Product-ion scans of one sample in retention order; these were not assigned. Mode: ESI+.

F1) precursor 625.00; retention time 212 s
strong (>30%): 287.0555 287.1103 394.2315 433.2036
medium (5-30%): 84.9603 91.0548 105.0703 115.0550 120.0816 128.0650 129.0682 152.0695 156.0665 162.0421 184.0734 201.0477 202.0721 219.0994 220.1337 229.0697 250.1442 279.0948 288.0586 288.1135 289.1632 303.1415 331.1371 395.2323 407.1910 429.1736 434.2076 447.1840 506.3310 539.2683 553.2477 591.1281

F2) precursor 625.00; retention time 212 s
strong (>30%): 287.0552 287.1103 394.2314 433.2041
medium (5-30%): 84.9601 91.0544 105.0702 115.0539 128.0646 129.0679 152.0702 156.0671 162.0423 184.0737 201.0479 202.0716 219.0980 220.1337 229.0718 245.1384 250.1451 279.0935 283.1148 288.0590 288.1157 289.1617 303.1425 331.1361 395.2339 407.1885 429.1741 434.2073 506.3304 539.2667 553.2472 591.1298

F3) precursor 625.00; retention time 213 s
strong (>30%): 287.0557 287.1104 394.2307 433.2044
medium (5-30%): 84.9600 91.0544 105.0697 115.0541 120.0807 128.0637 129.0674 156.0665 162.0412 184.0744 201.0476 202.0715 219.0982 220.1341 229.0706 245.1375 250.1440 279.0948 283.1149 288.0593 288.1146 289.1625 303.1406 331.1361 395.2341 407.1891 429.1719 434.2086 471.3553 506.3317 539.2672 553.2468

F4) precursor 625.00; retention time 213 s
strong (>30%): 287.0558 287.1103 394.2317
medium (5-30%): 84.9598 91.0547 114.0915 115.0540 120.0810 129.0672 134.0602 152.0688 156.0666 162.0415 184.0738 201.0481 202.0713 219.0985 229.0717 245.1377 250.1441 279.0948 288.0596 289.1626 331.1367 343.1306 393.2079 395.0941 395.2333 407.1897 429.1752 433.2041 471.3541 506.3320 537.1185 539.2678 553.2487

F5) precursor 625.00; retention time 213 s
strong (>30%): 287.0557 287.1106 394.2311
medium (5-30%): 84.9599 91.0544 114.0922 115.0553 120.0811 129.0677 152.0691 156.0667 162.0423 184.0737 201.0478 202.0724 215.1269 219.0989 229.0696 245.1378 250.1441 279.0935 288.0590 331.1380 343.1303 391.0490 393.2089 395.0949 395.2340 407.1891 429.1736 433.2039 471.3542 506.3312 537.1180 539.2667 553.2465

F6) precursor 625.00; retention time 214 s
strong (>30%): 287.0558 287.1107 393.2095 394.2301 407.1900 537.1177
medium (5-30%): 84.9603 91.0545 104.1075 129.0683 134.0603 156.0665 184.0736 201.0473 202.0720 215.1269 219.0989 229.0719 245.1387 250.1440 279.0960 331.1375 343.1292 359.0223 359.0765 361.0917 391.0494 393.0627 395.2330 429.1732 471.3534 506.3310 538.1211 539.2671 540.2513 591.1293

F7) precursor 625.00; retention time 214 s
strong (>30%): 184.0737 287.0559 391.0487 393.2096 394.2278 407.1887 537.1178 591.1287
medium (5-30%): 84.9600 91.0546 104.1073 156.0663 201.0481 202.0723 215.1270 219.0987 227.1268 229.0713 245.1374 250.1443 251.0022 279.0948 287.1109 331.1372 343.1297 359.0222 359.0760 360.0290 361.0915 393.0630 395.2299 428.2043 429.1751 506.3312 538.1214 539.2678

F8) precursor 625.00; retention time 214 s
strong (>30%): 287.0556 391.0484 393.2098 394.2246 537.1178 591.1282
medium (5-30%): 91.0545 104.1074 156.0658 184.0741 202.0726 215.1287 219.0979 229.0699 245.1384 250.1445 251.0016 287.1104 331.1368 359.0224 359.0764 360.0283 360.0808 361.0916 392.0515 393.0623 395.2278 407.1895 409.1842 428.2043 429.1742 506.3318 538.1212 539.1185 539.2667 592.1317

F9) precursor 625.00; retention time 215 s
strong (>30%): 393.2102 394.2226 537.1181
medium (5-30%): 104.1072 156.0666 184.0737 245.1378 250.1444 251.0014 287.0558 359.0226 359.0762 360.0287 361.0920 391.0486 392.0518 393.0632 395.2250 407.1892 409.1851 428.2055 429.1750 506.3319 538.1216 539.1179 591.1286 592.1328
weak (<5%): 202.0712 219.0998 287.1100 360.0808 539.2687

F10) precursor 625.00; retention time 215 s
strong (>30%): 393.2098 394.2222 537.1177
medium (5-30%): 184.0737 250.1440 287.0560 359.0223 359.0764 360.0285 361.0917 391.0486 393.0631 395.2256 407.1894 409.1842 506.3315 538.1215 591.1284
weak (<5%): 104.1072 251.0016 343.1306 428.2049 429.1758

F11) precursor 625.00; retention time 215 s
strong (>30%): 393.2102 394.2225
medium (5-30%): 184.0741 250.1444 287.0561 359.0228 391.0493 393.0631 395.2255 407.1899 506.3324 537.1181 591.1284
weak (<5%): 343.1308 359.0769 361.0918 409.1840 538.1217

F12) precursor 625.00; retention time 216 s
strong (>30%): 393.2097 394.2212
medium (5-30%): 184.0734 287.0552 407.1891 506.3311 537.1181
weak (<5%): 104.1073 250.1437 395.2235 409.1841

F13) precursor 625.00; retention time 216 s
strong (>30%): 393.2099
medium (5-30%): 184.0736 287.0555 394.2196 407.1893 506.3315
weak (<5%): 104.1075 250.1443 409.1834

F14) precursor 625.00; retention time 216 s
strong (>30%): 393.2098
medium (5-30%): 184.0737 250.1443 287.0556 394.2175 407.1891 506.3314
weak (<5%): 409.1826

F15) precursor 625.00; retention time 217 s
strong (>30%): 393.2095
medium (5-30%): 184.0737 250.1439 287.0553 394.2159 407.1886 506.3312
weak (<5%): 409.1837

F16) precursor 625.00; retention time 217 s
strong (>30%): 393.2095
medium (5-30%): 184.0734 250.1440 287.0552 394.2156 407.1891 506.3310
weak (<5%): 104.1072 288.0591 409.1825

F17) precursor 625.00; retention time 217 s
strong (>30%): 393.2097
medium (5-30%): 104.1073 184.0737 287.0553 394.2170 407.1891 506.3309
weak (<5%): 250.1445 409.1829 428.2047

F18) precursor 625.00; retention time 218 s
strong (>30%): 393.2096
medium (5-30%): 104.1074 184.0736 287.0556 394.2182 407.1891 409.1834 428.2042
weak (<5%): 393.4102 395.2210 506.3313

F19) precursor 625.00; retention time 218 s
strong (>30%): 393.2091
medium (5-30%): 104.1074 184.0736 287.0554 394.2191 407.1893 409.1826 428.2044
weak (<5%): 133.0863

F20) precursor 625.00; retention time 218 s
strong (>30%): 393.2095
medium (5-30%): 104.1073 184.0736 287.0553 394.2168 407.1892 409.1830 428.2046

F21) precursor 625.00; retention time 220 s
strong (>30%): 393.2096
medium (5-30%): 91.0547 149.0237 150.0313 178.0267 184.0732 193.0504 285.0954 287.0558 331.1363 384.0538 386.0683 394.2131 409.1838 411.1268 447.1474 487.0804 506.3309 551.1336 559.1022 583.2926
weak (<5%): 84.9601 151.0393 201.0481 215.0540 317.0665 407.1888 505.0926

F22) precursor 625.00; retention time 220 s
strong (>30%): 287.0556 331.1363 393.2094 411.1262
medium (5-30%): 84.9598 91.0542 115.0546 128.0646 129.0678 149.0235 150.0306 151.0390 156.0669 166.0539 178.0264 184.0734 193.0499 201.0473 215.0538 219.0987 279.0933 285.0942 289.1619 303.1412 317.0666 384.0539 386.0687 394.2133 447.1477 487.0810 505.0917 506.3304 551.1340 559.1014 583.2921 597.2736

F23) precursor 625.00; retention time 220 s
strong (>30%): 287.0553 331.1365 393.2085 411.1263
medium (5-30%): 84.9599 91.0546 115.0541 149.0236 150.0308 151.0390 156.0667 166.0549 177.0550 178.0262 193.0502 201.0484 207.0668 215.0535 219.0976 227.0899 279.0939 285.0945 288.0593 289.1618 303.1412 339.1075 384.0542 386.0687 447.1484 449.1082 477.2296 487.0803 506.3311 559.1029 583.2928 597.2719

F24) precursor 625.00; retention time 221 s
strong (>30%): 287.0555 331.1364
medium (5-30%): 84.9604 91.0541 115.0547 120.0806 129.0675 149.0240 151.0397 156.0662 166.0549 177.0551 178.0265 186.0562 193.0501 201.0481 207.0659 215.0533 219.0981 219.1486 273.1293 279.0943 288.0584 289.1617 303.1417 339.1078 371.0898 393.2072 411.1275 447.1500 449.1090 477.2310 487.0821 506.3313 583.2938 597.2733

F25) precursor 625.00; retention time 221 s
strong (>30%): 287.0557
medium (5-30%): 84.9602 91.0546 149.0236 151.0394 156.0675 166.0540 172.1334 177.0548 186.0553 201.0475 207.0668 215.0542 219.0986 219.1494 229.0874 273.1305 279.0942 283.1628 288.0592 289.1627 331.0808 331.1367 339.1070 371.0864 393.2046 407.2166 411.1280 447.1497 449.1087 477.2314 493.3002 506.3304 507.3337 583.2922 597.2743

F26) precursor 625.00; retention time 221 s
strong (>30%): 186.0552 287.0554 506.3310
medium (5-30%): 84.9599 91.0546 128.0646 149.0234 151.0399 156.0666 177.0550 201.0481 215.0536 219.0986 219.1488 229.0852 273.1308 277.0694 279.0929 283.1642 288.0589 289.1629 301.1266 331.0826 331.1366 339.1077 371.0859 378.1888 393.2050 407.2161 447.1491 449.1091 477.2310 493.3014 507.3338 583.2926 597.2729

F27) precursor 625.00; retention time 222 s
strong (>30%): 149.0237 186.0558 287.0558 331.1370 506.3314
medium (5-30%): 84.9600 91.0542 127.0408 156.0662 177.0556 193.0512 201.0480 207.0666 215.0535 219.0987 219.1487 229.0862 231.0982 277.0699 279.0960 283.1636 288.0594 289.1623 301.1264 303.1409 331.0817 371.0859 378.1899 407.2175 447.1474 477.2310 493.2994 507.3349 515.1164 583.2938 597.2736

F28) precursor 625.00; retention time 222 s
strong (>30%): 287.0558 331.0813 477.2299 506.3304
medium (5-30%): 84.9605 91.0544 127.0406 128.0643 149.0236 151.0401 156.0672 186.0555 201.0480 207.0665 215.0529 219.0988 219.1491 229.0862 237.1603 265.1537 277.0692 279.0945 283.1645 288.0592 289.1622 301.1253 303.1411 331.1357 371.0863 378.1884 407.2161 447.1483 507.3340 515.1154 583.2938 597.2729

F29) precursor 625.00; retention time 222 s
strong (>30%): 287.0554 506.3304
medium (5-30%): 84.9606 91.0541 127.0404 149.0238 151.0394 156.0672 186.0549 201.0477 207.0661 215.0525 219.0987 219.1487 229.0864 237.1605 265.1544 279.0933 283.1642 288.0584 289.1625 303.1423 331.0824 331.1366 347.1671 357.2021 371.0874 378.1891 407.2167 447.1476 477.2309 507.3333 515.1168 583.2007 583.2925 597.2730

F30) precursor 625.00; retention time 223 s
strong (>30%): 287.0555
medium (5-30%): 84.9605 91.0547 127.0408 149.0236 151.0401 156.0662 199.0315 201.0476 215.0532 219.0980 219.1491 229.0865 237.1602 265.1539 279.0938 283.1638 288.0588 289.1624 303.1424 331.0814 331.1363 347.1674 357.2021 378.1890 407.2176 447.1484 477.2304 478.2346 506.3304 515.1148 583.2929
weak (<5%): 129.0679 207.0668 507.3340 597.2721

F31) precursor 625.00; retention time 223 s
strong (>30%): 287.0554
medium (5-30%): 84.9601 91.0544 120.0812 127.0401 149.0237 151.0398 156.0670 199.0316 201.0482 207.0663 215.0532 219.0978 219.1491 279.0938 283.1633 288.0591 289.1626 303.1422 331.0828 331.1362 347.1684 357.2029 378.1890 379.1904 407.2162 447.1475 477.2307 478.2339 493.2997 505.3000 506.3296 583.2930 597.2734
weak (<5%): 115.0544 184.0734

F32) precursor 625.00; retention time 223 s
strong (>30%): 287.0558 378.1895 477.2314
medium (5-30%): 84.9604 91.0549 115.0546 120.0810 127.0398 129.0660 149.0238 151.0399 156.0671 184.0734 199.0316 201.0480 202.0726 207.0663 215.0537 219.0985 219.1499 279.0948 283.1635 288.0590 289.1628 303.1418 317.0674 331.1366 347.1686 379.1912 407.2172 447.1494 478.2352 493.2999 506.3302 583.2940 597.2723

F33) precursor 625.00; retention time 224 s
strong (>30%): 287.0558 331.1367 378.1884 477.2303 506.3304
medium (5-30%): 84.9600 91.0544 127.0410 129.0676 149.0234 151.0399 156.0668 184.0735 199.0317 201.0482 207.0679 215.0523 219.0987 219.1489 246.1486 271.1138 279.0947 283.1628 288.0598 289.1622 317.0663 347.1681 379.1921 407.2176 447.1472 478.2337 493.2995 501.0972 507.3344 583.2921 597.2737

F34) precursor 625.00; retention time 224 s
strong (>30%): 151.0399 287.0573 331.1372 378.1892 447.1488 477.2309 506.3313 583.2933
medium (5-30%): 84.9599 91.0546 127.0402 149.0242 156.0675 184.0742 201.0477 207.0662 215.0527 219.0981 219.1486 246.1492 271.1150 279.0945 283.1645 289.1629 317.0672 319.1731 347.1678 361.1481 365.2066 379.1927 384.0547 407.2178 478.2348 501.0983 507.3342 597.2738

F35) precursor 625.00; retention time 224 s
strong (>30%): 283.1643 287.0580 331.1365 378.1891 477.2303 506.3307
medium (5-30%): 83.0856 84.9598 91.0545 127.0398 129.0682 149.0244 151.0395 156.0659 184.0738 201.0462 202.0722 207.0661 213.0451 215.0520 219.0994 219.1489 246.1494 271.1142 279.0938 319.1720 347.1675 365.2069 379.1916 407.2181 447.1485 478.2342 491.2098 501.0971 507.3338 583.2925

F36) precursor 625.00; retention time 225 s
strong (>30%): 283.1653 287.0583 378.1885 477.2312 506.3303
medium (5-30%): 84.9603 91.0548 126.0554 149.0240 151.0401 156.0672 184.0736 200.0699 201.0480 202.0709 207.0660 213.0451 215.0530 219.0984 219.1492 237.1598 246.1494 265.1543 271.1143 279.0958 319.1730 331.1366 347.1671 365.2066 379.1917 447.1495 478.2344 491.2099 507.3342 583.2916 597.2735

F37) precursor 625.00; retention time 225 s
strong (>30%): 287.0579 378.1885 477.2304
medium (5-30%): 84.9599 91.0544 120.0815 126.0553 129.0679 149.0237 156.0677 184.0739 200.0708 201.0484 202.0715 207.0663 213.0432 215.0534 219.0990 219.1492 237.1600 246.1487 265.1539 271.1152 279.0936 283.1649 319.1732 331.1362 347.1670 365.2063 379.1916 407.2184 447.1490 478.2336 491.2099 506.3296 583.2923

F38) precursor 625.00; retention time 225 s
strong (>30%): 287.0571 378.1896 477.2309
medium (5-30%): 84.9602 91.0546 105.0700 115.0544 126.0550 127.0403 128.0612 129.0677 147.1173 149.0238 151.0421 156.0677 184.0737 200.0711 201.0483 202.0721 207.0669 215.0527 219.0996 219.1491 276.1608 279.0945 283.1657 319.1734 331.1371 347.1678 365.2072 379.1922 447.1487 451.2141 478.2357 491.2112 583.2934

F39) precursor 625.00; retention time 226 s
strong (>30%): 287.0560 378.1894 477.2313
medium (5-30%): 84.9602 86.0975 91.0547 115.0547 120.0823 126.0553 127.0395 128.0645 149.0242 151.0409 156.0673 184.0740 200.0710 201.0473 202.0710 207.0659 215.0539 219.0988 219.1492 279.0940 283.1649 319.1727 331.1370 347.1676 363.1985 365.2070 379.1916 447.1477 451.2159 478.2339 484.2304 491.2110 583.2932

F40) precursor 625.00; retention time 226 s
strong (>30%): 184.0738 287.0560 331.1369 378.1896 447.1478 477.2314
medium (5-30%): 84.9598 86.0967 91.0543 104.1075 115.0542 126.0554 127.0401 149.0240 151.0396 156.0670 201.0477 202.0722 207.0662 215.0522 219.0991 279.0943 283.1639 301.0734 319.1729 333.1886 347.1693 363.1999 379.1923 407.2176 436.2150 451.2154 478.2336 484.2317 583.2931 597.2745

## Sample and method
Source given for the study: cover crops
Sample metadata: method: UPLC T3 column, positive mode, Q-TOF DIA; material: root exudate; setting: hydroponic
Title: CoverCrop RootExudates LCMS/MS DIA
Keywords: cover crops, root exudates
